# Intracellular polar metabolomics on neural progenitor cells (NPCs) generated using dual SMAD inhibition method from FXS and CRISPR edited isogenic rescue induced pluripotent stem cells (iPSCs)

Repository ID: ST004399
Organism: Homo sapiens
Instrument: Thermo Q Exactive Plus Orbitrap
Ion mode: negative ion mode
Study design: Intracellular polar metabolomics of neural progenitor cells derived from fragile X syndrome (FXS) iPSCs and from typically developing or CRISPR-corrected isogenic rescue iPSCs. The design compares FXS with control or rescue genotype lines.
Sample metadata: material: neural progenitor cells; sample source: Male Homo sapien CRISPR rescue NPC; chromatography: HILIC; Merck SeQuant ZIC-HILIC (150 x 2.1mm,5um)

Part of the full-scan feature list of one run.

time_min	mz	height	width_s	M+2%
10.79	113.034	2.1e5	16	-
10.79	190.073	1.7e5	19	-
10.79	158.046	1.5e5	6	-
10.79	174.066	1.3e5	16	-
10.79	156.056	1.2e5	17	-
10.79	185.082	1.1e5	20	-
10.79	119.060	9.7e4	6	-
10.79	344.029	8.6e4	10	-
10.79	359.040	8.3e4	7	-
10.81	229.046	6.5e5	13	-
10.81	330.892	2.7e5	7	-
10.81	306.067	1.7e5	10	-
10.81	404.044	1.1e5	6	-
10.81	426.880	1.0e5	10	-
10.81	94.976	9.6e4	33	-
10.81	96.989	8.9e4	10	-
10.81	278.034	7.5e4	11	-
10.82	348.903	4.6e5	9	9
10.82	345.025	2.4e5	7	-
10.84	194.936	7.1e5	11	-
10.84	264.943	4.5e5	10	-
10.84	270.925	2.8e5	9	-
10.84	176.926	1.6e5	11	-
10.84	709.114	1.4e5	10	-
10.84	372.985	1.1e5	7	-
10.84	156.926	9.4e4	6	-
10.84	254.904	5.3e5	9	-
10.84	282.953	4.3e5	10	-
10.84	236.893	2.2e5	10	-
10.86	138.970	3.4e5	11	-
10.86	79.956	2.4e5	11	-
10.86	175.936	2.2e5	10	-
10.86	314.871	1.8e5	10	-
10.86	272.914	1.7e5	6	-
10.86	332.881	1.4e5	9	-
10.86	253.914	1.3e5	9	-
10.86	667.065	1.1e5	20	-
10.86	195.926	9.4e4	7	-
10.86	350.891	8.1e4	9	-
10.88	136.050	8.3e5	10	-
